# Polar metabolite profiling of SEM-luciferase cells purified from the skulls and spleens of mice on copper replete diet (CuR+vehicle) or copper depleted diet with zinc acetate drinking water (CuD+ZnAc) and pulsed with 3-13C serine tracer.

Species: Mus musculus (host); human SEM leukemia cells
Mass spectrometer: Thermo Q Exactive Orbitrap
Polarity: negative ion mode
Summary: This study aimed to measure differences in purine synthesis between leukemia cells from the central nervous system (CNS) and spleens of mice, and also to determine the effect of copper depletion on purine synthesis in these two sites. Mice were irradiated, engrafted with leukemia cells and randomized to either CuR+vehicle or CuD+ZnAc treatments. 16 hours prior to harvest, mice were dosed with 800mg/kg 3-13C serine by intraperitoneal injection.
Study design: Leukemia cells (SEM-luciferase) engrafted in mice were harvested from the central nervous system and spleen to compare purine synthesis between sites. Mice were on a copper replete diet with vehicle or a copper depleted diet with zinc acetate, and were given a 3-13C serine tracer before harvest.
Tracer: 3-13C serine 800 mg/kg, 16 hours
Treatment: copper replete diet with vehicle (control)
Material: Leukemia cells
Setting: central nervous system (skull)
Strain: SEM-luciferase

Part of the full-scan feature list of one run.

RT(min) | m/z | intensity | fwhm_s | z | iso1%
13.45 | 219.052 | 1.4e5 | 45 | - | -
13.47 | 373.043 | 3.2e5 | 16 | - | -
13.47 | 323.147 | 2.4e5 | 22 | - | -
13.47 | 312.009 | 1.6e5 | 78 | - | -
13.47 | 226.000 | 1.6e5 | 10 | - | -
13.49 | 110.025 | 2.8e6 | 6 | - | -
13.49 | 215.020 | 1.6e5 | 31 | - | -
13.51 | 337.042 | 2.1e6 | 13 | 1 | 12
13.51 | 257.031 | 5.0e5 | 21 | - | -
13.51 | 217.036 | 2.6e5 | 104 | - | -
13.51 | 175.062 | 2.0e5 | 106 | - | -
13.53 | 364.027 | 4.1e5 | 24 | - | -
13.53 | 440.011 | 3.9e5 | 20 | - | -
13.53 | 502.014 | 3.0e5 | 15 | - | -
13.53 | 533.079 | 1.8e5 | 15 | - | -
13.53 | 632.241 | 1.5e5 | 9 | - | -
13.55 | 320.038 | 3.7e5 | 13 | - | -
13.55 | 716.039 | 2.6e5 | 10 | - | -
13.55 | 198.041 | 2.2e5 | 13 | - | -
13.55 | 320.218 | 2.0e5 | 14 | - | -
13.55 | 291.027 | 1.8e5 | 36 | - | -
13.55 | 128.072 | 1.5e5 | 17 | - | -
13.55 | 129.517 | 1.4e5 | 9 | - | -
13.57 | 342.046 | 4.1e6 | 17 | 1 | 14
13.57 | 715.947 | 3.6e5 | 20 | 1 | 29
13.57 | 102.056 | 3.1e5 | 46 | - | -
13.57 | 302.071 | 3.0e5 | 10 | - | -
13.57 | 245.031 | 2.4e5 | 23 | - | -
13.57 | 258.063 | 2.4e5 | 14 | - | -
13.57 | 125.900 | 2.4e5 | 29 | - | -
13.57 | 516.949 | 2.2e5 | 20 | - | -
13.57 | 329.993 | 1.8e5 | 12 | - | -
13.57 | 419.989 | 1.4e5 | 6 | - | -
13.59 | 146.046 | 2.5e6 | 21 | 1 | 6
13.59 | 172.062 | 2.1e6 | 13 | 1 | 9
13.59 | 641.136 | 2.0e6 | 9 | 1 | 31
13.59 | 196.062 | 9.2e5 | 14 | - | -
13.59 | 424.037 | 7.5e5 | 15 | 1 | 29
13.59 | 358.020 | 4.3e5 | 17 | - | -
13.59 | 80.017 | 2.6e5 | 13 | - | -
13.59 | 213.065 | 2.6e5 | 10 | - | -
13.59 | 154.051 | 2.6e5 | 22 | - | -
13.59 | 328.049 | 2.4e5 | 15 | - | -
13.59 | 150.523 | 2.4e5 | 12 | - | -
13.59 | 423.041 | 2.0e5 | 12 | - | -
13.59 | 504.081 | 1.5e5 | 12 | - | -
13.59 | 362.020 | 1.4e5 | 7 | - | -
13.59 | 107.522 | 1.4e5 | 9 | - | -
13.61 | 110.025 | 4.6e6 | 12 | 1 | 4
13.61 | 289.021 | 4.2e6 | 17 | 1 | 13
13.61 | 111.009 | 3.6e6 | 50 | - | -
13.61 | 663.118 | 1.9e6 | 13 | 1 | 31
13.61 | 418.031 | 1.4e6 | 15 | 1 | 18
13.61 | 284.042 | 1.3e6 | 13 | 1 | 15
13.61 | 275.042 | 1.1e6 | 21 | 1 | 10
13.61 | 129.031 | 6.4e5 | 195 | - | -
13.61 | 137.533 | 6.3e5 | 13 | - | -
13.61 | 227.020 | 4.5e5 | 16 | - | -
13.61 | 685.101 | 4.2e5 | 16 | 1 | 30
13.61 | 479.070 | 3.1e5 | 29 | - | -
13.61 | 209.010 | 2.1e5 | 16 | - | -
13.61 | 380.031 | 1.9e5 | 10 | - | -
13.61 | 984.188 | 1.8e5 | 6 | - | -
13.61 | 679.092 | 1.5e5 | 12 | - | -
13.63 | 128.528 | 1.2e6 | 13 | - | -
13.63 | 320.048 | 5.4e5 | 13 | - | -
13.63 | 331.032 | 3.8e5 | 84 | - | -
13.63 | 197.010 | 2.7e5 | 26 | - | -
13.63 | 362.032 | 1.5e5 | 14 | - | -
13.65 | 707.082 | 1.9e5 | 16 | - | -
13.68 | 129.020 | 4.6e6 | 15 | - | -
13.68 | 168.031 | 1.7e5 | 70 | - | -
13.68 | 205.036 | 1.6e5 | 86 | - | -
13.68 | 201.077 | 1.4e5 | 69 | - | -
13.72 | 108.004 | 1.5e5 | 24 | - | -
13.72 | 273.062 | 1.5e5 | 16 | - | -
13.74 | 435.080 | 6.0e5 | 49 | 1 | 23
13.74 | 291.073 | 1.7e5 | 17 | - | -
13.76 | 189.041 | 2.4e5 | 55 | - | -
13.76 | 175.017 | 1.8e5 | 8 | - | -
13.78 | 185.091 | 2.3e5 | 17 | - | -
13.78 | 175.033 | 2.0e5 | 22 | - | -
13.80 | 134.048 | 3.5e6 | 20 | - | -
13.80 | 123.999 | 2.9e6 | 16 | - | -
13.80 | 153.113 | 2.9e5 | 21 | - | -
13.82 | 187.062 | 2.3e5 | 98 | - | -
13.84 | 273.026 | 3.6e5 | 28 | - | -
13.84 | 197.980 | 2.4e5 | 20 | - | -
13.84 | 175.017 | 2.1e5 | 15 | - | -
13.84 | 170.995 | 1.8e5 | 51 | - | -
13.86 | 89.025 | 1.4e6 | 93 | - | -
13.86 | 174.017 | 2.4e5 | 28 | - | -
13.86 | 238.977 | 2.2e5 | 62 | - | -
13.92 | 210.973 | 2.7e5 | 58 | - | -
13.92 | 259.010 | 2.7e5 | 16 | - | -
13.94 | 105.020 | 1.4e6 | 210 | - | -
13.94 | 271.010 | 2.2e5 | 17 | - | -
13.94 | 203.057 | 2.2e5 | 44 | - | -
13.94 | 317.016 | 1.6e5 | 27 | - | -
13.96 | 101.025 | 3.8e6 | 21 | - | -
13.96 | 96.970 | 2.7e6 | 27 | - | -
13.96 | 236.006 | 1.5e5 | 49 | - | -
13.97 | 197.978 | 3.1e5 | 52 | - | -
13.97 | 125.901 | 3.0e5 | 23 | - | -
14.01 | 319.014 | 1.7e5 | 28 | - | -
14.05 | 155.000 | 1.1e6 | 20 | - | -
14.05 | 254.016 | 4.8e5 | 85 | - | -
14.05 | 175.033 | 1.9e5 | 36 | - | -
14.07 | 349.043 | 2.0e5 | 14 | - | -
14.09 | 129.020 | 4.3e6 | 5 | - | -
14.09 | 333.048 | 4.4e5 | 29 | - | -
14.09 | 285.026 | 3.0e5 | 20 | - | -
14.09 | 154.004 | 1.5e5 | 14 | - | -
14.11 | 125.901 | 2.6e5 | 13 | - | -
14.11 | 531.978 | 1.6e5 | 27 | - | -
14.23 | 431.048 | 2.0e5 | 24 | - | -
14.27 | 129.020 | 4.5e6 | 15 | - | -
14.27 | 112.988 | 7.0e5 | 21 | - | -
14.27 | 442.934 | 6.2e5 | 24 | 1 | 22
14.27 | 197.980 | 2.7e5 | 16 | - | -
14.27 | 541.069 | 1.6e5 | 19 | - | -
14.29 | 131.083 | 3.4e6 | 14 | 1 | 6
14.29 | 134.048 | 3.1e6 | 10 | - | -
14.29 | 123.999 | 2.6e6 | 31 | - | -
14.29 | 369.200 | 3.8e5 | 17 | - | -
14.29 | 156.078 | 3.7e5 | 22 | - | -
14.29 | 125.900 | 1.8e5 | 9 | - | -
14.29 | 506.983 | 1.5e5 | 14 | - | -
14.29 | 347.217 | 1.5e5 | 14 | - | -
14.30 | 195.087 | 9.3e5 | 24 | - | -
14.30 | 226.997 | 3.8e5 | 82 | - | -
14.30 | 169.016 | 1.5e5 | 20 | - | -
14.30 | 228.994 | 1.5e5 | 72 | - | -
14.30 | 208.986 | 1.5e5 | 113 | - | -
14.32 | 101.025 | 3.5e6 | 21 | - | -
14.32 | 116.929 | 1.3e6 | 9 | - | -
14.32 | 252.486 | 3.8e5 | 15 | - | -
14.32 | 138.094 | 3.2e5 | 20 | - | -
14.34 | 183.113 | 1.7e6 | 22 | - | -
14.34 | 174.102 | 2.4e5 | 22 | - | -
14.36 | 96.970 | 2.4e6 | 6 | - | -
14.36 | 505.979 | 7.8e5 | 13 | - | -
14.36 | 197.984 | 4.6e5 | 10 | - | -
14.36 | 178.060 | 3.7e5 | 24 | - | -
14.36 | 126.056 | 3.0e5 | 91 | - | -
14.36 | 235.079 | 2.6e5 | 24 | - | -
14.40 | 116.929 | 1.5e6 | 8 | - | -
14.40 | 80.965 | 1.5e6 | 13 | - | -
14.40 | 133.015 | 1.2e6 | 156 | - | -
14.40 | 288.951 | 1.9e5 | 90 | - | -
14.40 | 558.185 | 1.5e5 | 10 | - | -
14.42 | 129.020 | 4.5e6 | 22 | - | -
14.42 | 127.004 | 1.7e6 | 21 | - | -
14.42 | 197.997 | 2.7e5 | 38 | - | -
14.42 | 125.900 | 2.0e5 | 5 | - | -
14.48 | 259.047 | 2.2e5 | 21 | - | -
14.50 | 254.982 | 8.0e5 | 15 | - | -
14.50 | 112.988 | 5.2e5 | 13 | - | -
14.50 | 117.929 | 2.2e5 | 69 | - | -
14.50 | 277.057 | 2.0e5 | 22 | - | -
14.50 | 136.892 | 1.8e5 | 58 | - | -
14.54 | 313.879 | 1.8e5 | 40 | - | -
14.54 | 125.900 | 1.4e5 | 7 | - | -
14.56 | 304.062 | 3.0e5 | 14 | - | -
14.58 | 111.009 | 2.0e6 | 15 | - | -
14.58 | 112.938 | 4.6e5 | 13 | - | -
14.60 | 519.051 | 1.2e6 | 16 | 1 | 23
14.60 | 325.912 | 9.1e5 | 14 | 1 | 10
14.60 | 313.908 | 1.8e5 | 14 | - | -
14.60 | 125.900 | 1.4e5 | 6 | - | -
14.62 | 309.917 | 1.7e5 | 13 | - | -
14.69 | 311.881 | 2.6e5 | 30 | - | -
14.69 | 449.107 | 1.6e5 | 15 | - | -
14.71 | 101.025 | 3.2e6 | 5 | - | -
14.71 | 127.004 | 1.5e6 | 15 | - | -
14.71 | 185.987 | 5.6e5 | 42 | - | -
14.71 | 426.956 | 4.7e5 | 16 | - | -
14.73 | 229.977 | 1.5e6 | 37 | - | -
14.75 | 187.121 | 4.2e5 | 25 | - | -
14.75 | 125.900 | 2.0e5 | 19 | - | -
14.77 | 175.018 | 1.7e5 | 36 | - | -
14.79 | 135.030 | 4.5e6 | 5 | - | -
14.79 | 129.020 | 3.9e6 | 5 | - | -
14.79 | 101.025 | 3.0e6 | 5 | - | -
14.81 | 505.990 | 1.5e5 | 32 | - | -
14.85 | 80.965 | 1.5e6 | 7 | - | -
14.87 | 101.025 | 3.2e6 | 5 | - | -
14.87 | 111.009 | 2.0e6 | 124 | - | -
14.87 | 155.000 | 8.9e5 | 14 | - | -
14.87 | 112.988 | 5.3e5 | 8 | - | -
14.89 | 123.999 | 2.3e6 | 9 | - | -
14.89 | 154.948 | 3.3e5 | 97 | - | -
14.89 | 373.043 | 3.3e5 | 13 | - | -
14.91 | 274.951 | 2.1e5 | 63 | - | -
14.91 | 197.980 | 2.1e5 | 19 | - | -
14.91 | 356.027 | 1.6e5 | 14 | - | -
14.95 | 101.025 | 3.1e6 | 6 | - | -
14.95 | 112.988 | 5.1e5 | 7 | - | -
14.95 | 175.018 | 1.7e5 | 21 | - | -
14.97 | 272.884 | 4.4e5 | 56 | - | -
14.97 | 235.954 | 1.6e5 | 32 | - | -
14.99 | 135.030 | 4.4e6 | 5 | - | -
14.99 | 194.906 | 2.2e6 | 57 | - | -
14.99 | 80.965 | 1.5e6 | 9 | - | -
14.99 | 116.929 | 1.5e6 | 8 | - | -
14.99 | 134.895 | 5.8e5 | 67 | - | -
14.99 | 195.906 | 3.9e5 | 53 | - | -
14.99 | 255.986 | 3.6e5 | 14 | - | -
14.99 | 256.978 | 2.6e5 | 15 | - | -
15.01 | 129.020 | 4.0e6 | 14 | - | -
15.01 | 123.999 | 2.2e6 | 8 | - | -
15.01 | 125.900 | 1.9e5 | 13 | - | -
15.01 | 381.971 | 1.7e5 | 26 | - | -
15.02 | 96.970 | 2.1e6 | 6 | - | -
15.04 | 134.048 | 2.6e6 | 11 | - | -
15.08 | 112.988 | 4.6e5 | 6 | - | -
15.10 | 197.978 | 2.2e5 | 63 | - | -
15.10 | 125.900 | 2.0e5 | 19 | - | -
15.10 | 175.018 | 1.4e5 | 21 | - | -
15.12 | 96.970 | 2.1e6 | 7 | - | -
15.14 | 116.929 | 1.3e6 | 47 | - | -
15.18 | 129.020 | 3.8e6 | 22 | - | -
15.18 | 101.025 | 3.0e6 | 13 | - | -
15.20 | 89.025 | 1.2e6 | 108 | - | -
15.20 | 112.988 | 5.1e5 | 22 | - | -
15.20 | 85.005 | 4.6e5 | 9 | - | -
15.20 | 197.979 | 2.0e5 | 6 | - | -
15.22 | 134.048 | 2.7e6 | 37 | - | -
15.22 | 153.991 | 1.9e5 | 46 | - | -
15.24 | 378.989 | 1.5e6 | 20 | 1 | 16
15.26 | 414.964 | 2.8e5 | 16 | - | -
15.28 | 211.967 | 2.6e5 | 13 | - | -
15.28 | 367.974 | 1.7e5 | 21 | - | -
15.28 | 276.988 | 1.7e5 | 39 | - | -
15.28 | 323.985 | 1.6e5 | 28 | - | -
15.30 | 168.984 | 8.1e5 | 23 | - | -
15.30 | 411.006 | 2.2e5 | 9 | - | -
15.30 | 291.009 | 1.7e5 | 26 | - | -
15.32 | 135.030 | 4.5e6 | 14 | - | -
15.32 | 426.956 | 1.7e6 | 23 | - | -
15.32 | 80.965 | 1.6e6 | 39 | - | -
15.32 | 410.990 | 8.8e5 | 23 | - | -
15.32 | 410.984 | 8.0e5 | 19 | - | -
15.32 | 428.952 | 1.6e5 | 12 | - | -
15.34 | 102.742 | 2.5e5 | 21 | - | -
15.34 | 512.885 | 1.4e5 | 15 | - | -
15.36 | 106.996 | 3.8e6 | 5 | - | -
15.36 | 127.004 | 1.5e6 | 27 | - | -
15.36 | 822.933 | 5.9e5 | 15 | 1 | 49
15.36 | 183.971 | 4.3e5 | 18 | - | -
15.36 | 414.952 | 2.0e5 | 23 | - | -
15.36 | 410.737 | 1.5e5 | 16 | - | -
15.38 | 155.000 | 1.2e6 | 57 | - | -
15.38 | 212.974 | 6.7e5 | 22 | - | -
15.38 | 319.970 | 2.7e5 | 19 | - | -
15.38 | 454.925 | 2.5e5 | 20 | - | -
15.38 | 275.980 | 2.2e5 | 21 | - | -
15.38 | 105.976 | 2.0e5 | 20 | - | -
15.38 | 153.992 | 1.7e5 | 12 | - | -
15.40 | 366.971 | 1.1e6 | 23 | - | -
15.40 | 322.981 | 1.1e6 | 21 | - | -
15.40 | 167.976 | 8.4e5 | 19 | - | -
15.40 | 427.960 | 3.1e5 | 12 | - | -
15.40 | 204.977 | 2.5e5 | 14 | - | -
15.40 | 411.189 | 1.9e5 | 14 | - | -
15.40 | 167.994 | 1.6e5 | 26 | - | -
15.40 | 488.939 | 1.5e5 | 18 | - | -
15.42 | 123.999 | 2.4e6 | 25 | - | -
15.42 | 432.943 | 5.9e5 | 20 | - | -
15.42 | 410.998 | 3.9e5 | 21 | - | -
15.42 | 292.983 | 2.5e5 | 23 | - | -
15.42 | 508.928 | 2.1e5 | 15 | - | -
15.42 | 153.991 | 1.7e5 | 53 | - | -
15.42 | 380.986 | 1.5e5 | 36 | - | -
15.43 | 510.887 | 9.4e5 | 22 | 1 | 35
15.49 | 197.978 | 2.2e5 | 29 | - | -
15.51 | 123.999 | 2.2e6 | 14 | - | -
15.53 | 106.996 | 4.1e6 | 116 | - | -
15.53 | 268.047 | 1.4e5 | 22 | - | -
15.55 | 125.901 | 2.4e5 | 14 | - | -
15.57 | 225.005 | 3.0e5 | 29 | - | -
15.57 | 396.972 | 1.9e5 | 32 | - | -
15.57 | 153.992 | 1.5e5 | 13 | - | -
15.61 | 96.970 | 1.9e6 | 31 | - | -
15.61 | 245.954 | 2.4e5 | 23 | - | -
15.63 | 320.064 | 1.5e5 | 18 | - | -
15.63 | 154.051 | 1.5e5 | 27 | - | -
15.65 | 129.020 | 3.5e6 | 9 | - | -
15.65 | 101.025 | 2.7e6 | 15 | - | -
15.65 | 444.949 | 5.2e5 | 22 | - | -
15.67 | 382.967 | 1.6e6 | 22 | 1 | 15
15.67 | 141.002 | 9.1e5 | 16 | 1 | 6
15.67 | 335.009 | 3.6e5 | 25 | - | -
15.69 | 125.900 | 1.8e5 | 8 | - | -
15.71 | 101.025 | 2.6e6 | 5 | - | -
15.71 | 184.992 | 2.5e5 | 21 | - | -
15.71 | 258.922 | 2.0e5 | 102 | - | -
15.75 | 271.988 | 5.2e5 | 14 | - | -
15.75 | 444.967 | 3.9e5 | 14 | 1 | 18
15.75 | 201.982 | 1.5e5 | 23 | - | -
15.77 | 175.017 | 1.6e5 | 21 | - | -
15.81 | 125.900 | 1.6e5 | 5 | - | -
15.83 | 134.048 | 2.6e6 | 9 | - | -
15.85 | 127.004 | 1.4e6 | 15 | - | -
15.85 | 99.009 | 1.3e6 | 127 | - | -
15.85 | 112.988 | 5.1e5 | 15 | - | -
15.86 | 129.020 | 3.8e6 | 22 | - | -
15.86 | 101.025 | 2.9e6 | 13 | - | -
15.86 | 106.041 | 1.7e5 | 22 | - | -
15.88 | 389.477 | 3.8e5 | 26 | 2 | 39
15.90 | 779.964 | 2.3e5 | 26 | - | -
15.90 | 288.951 | 1.9e5 | 63 | - | -
15.90 | 125.900 | 1.7e5 | 7 | - | -
15.92 | 272.884 | 5.0e5 | 56 | - | -
15.94 | 194.906 | 2.2e6 | 68 | - | -
15.94 | 197.979 | 2.0e5 | 40 | - | -
15.96 | 135.030 | 4.5e6 | 11 | - | -
15.96 | 123.999 | 2.0e6 | 22 | - | -
15.96 | 367.053 | 2.6e5 | 56 | - | -
16.06 | 155.000 | 7.6e5 | 9 | - | -
16.08 | 365.974 | 1.6e5 | 21 | - | -
16.14 | 363.978 | 4.6e6 | 20 | 1 | 13
16.14 | 101.025 | 2.7e6 | 11 | - | -
16.14 | 197.979 | 1.8e5 | 34 | - | -
16.14 | 571.000 | 1.4e5 | 43 | - | -
16.16 | 135.030 | 4.6e6 | 6 | - | -
16.16 | 127.004 | 1.4e6 | 15 | - | -
16.16 | 112.988 | 5.1e5 | 15 | - | -
16.16 | 231.975 | 2.1e5 | 31 | - | -
16.16 | 125.900 | 2.0e5 | 22 | - | -
16.20 | 80.965 | 1.5e6 | 18 | - | -
16.20 | 353.976 | 3.0e5 | 21 | - | -
16.22 | 381.989 | 2.1e5 | 20 | - | -
16.24 | 195.906 | 3.8e5 | 67 | - | -
16.28 | 129.020 | 3.6e6 | 16 | - | -
16.28 | 101.025 | 2.6e6 | 24 | - | -
16.28 | 155.000 | 8.1e5 | 14 | - | -
16.30 | 250.948 | 2.1e5 | 143 | - | -
16.31 | 197.996 | 1.6e5 | 8 | - | -
16.31 | 192.912 | 1.5e5 | 50 | - | -
16.33 | 175.018 | 1.4e5 | 34 | - | -
16.35 | 129.020 | 3.6e6 | 8 | - | -
16.35 | 96.970 | 1.7e6 | 13 | - | -
16.35 | 328.926 | 1.6e5 | 92 | - | -
16.41 | 116.929 | 9.9e5 | 51 | - | -
16.41 | 261.967 | 3.2e5 | 18 | - | -
16.43 | 208.935 | 1.7e5 | 78 | - | -
16.49 | 80.965 | 1.5e6 | 14 | - | -
16.49 | 127.004 | 1.3e6 | 38 | - | -
16.49 | 112.988 | 4.3e5 | 5 | - | -
16.51 | 125.901 | 1.9e5 | 21 | - | -
16.53 | 129.020 | 3.3e6 | 6 | - | -
16.53 | 235.954 | 2.7e5 | 48 | - | -
16.55 | 155.000 | 8.5e5 | 31 | - | -
16.55 | 197.997 | 1.8e5 | 7 | - | -
16.57 | 297.884 | 3.5e5 | 46 | - | -
16.59 | 197.978 | 1.9e5 | 52 | - | -
16.59 | 197.980 | 1.7e5 | 21 | - | -
16.61 | 295.886 | 3.9e5 | 52 | - | -
16.63 | 129.020 | 3.2e6 | 7 | - | -
16.63 | 125.900 | 1.8e5 | 13 | - | -
16.67 | 313.932 | 2.3e5 | 54 | - | -
16.69 | 254.016 | 5.1e5 | 60 | - | -
16.73 | 226.997 | 3.2e5 | 70 | - | -
16.73 | 134.865 | 1.4e5 | 59 | - | -
16.77 | 129.020 | 3.3e6 | 20 | - | -
16.77 | 101.025 | 2.6e6 | 13 | - | -
16.77 | 96.970 | 1.8e6 | 22 | - | -
16.77 | 123.999 | 1.7e6 | 9 | - | -
16.77 | 80.965 | 1.5e6 | 14 | - | -
16.77 | 155.000 | 7.5e5 | 11 | - | -
16.84 | 401.961 | 1.5e5 | 21 | - | -
16.88 | 123.999 | 1.8e6 | 9 | - | -
16.88 | 112.988 | 4.2e5 | 8 | - | -
16.90 | 135.030 | 4.2e6 | 13 | - | -
16.90 | 132.868 | 2.4e5 | 52 | - | -
16.92 | 106.041 | 1.7e5 | 9 | - | -
16.96 | 155.000 | 7.3e5 | 9 | - | -
16.98 | 125.901 | 2.5e5 | 35 | - | -
17.00 | 134.048 | 2.3e6 | 11 | - | -
17.00 | 101.025 | 2.1e6 | 18 | - | -
17.00 | 80.965 | 1.4e6 | 9 | - | -
17.00 | 111.009 | 1.4e6 | 14 | - | -
17.00 | 127.004 | 1.2e6 | 8 | - | -
17.02 | 155.000 | 6.7e5 | 11 | - | -
17.02 | 112.988 | 4.3e5 | 18 | - | -
17.06 | 129.020 | 3.0e6 | 13 | - | -
17.06 | 123.999 | 1.5e6 | 6 | - | -
17.08 | 134.048 | 2.1e6 | 5 | - | -
17.12 | 135.030 | 4.2e6 | 12 | - | -
17.12 | 197.978 | 1.8e5 | 35 | - | -
17.24 | 155.000 | 6.0e5 | 11 | - | -
17.26 | 112.988 | 3.6e5 | 7 | - | -
17.30 | 127.004 | 1.1e6 | 11 | - | -
17.36 | 101.025 | 2.0e6 | 11 | - | -
17.38 | 135.030 | 4.0e6 | 11 | - | -
17.38 | 129.020 | 2.8e6 | 13 | - | -
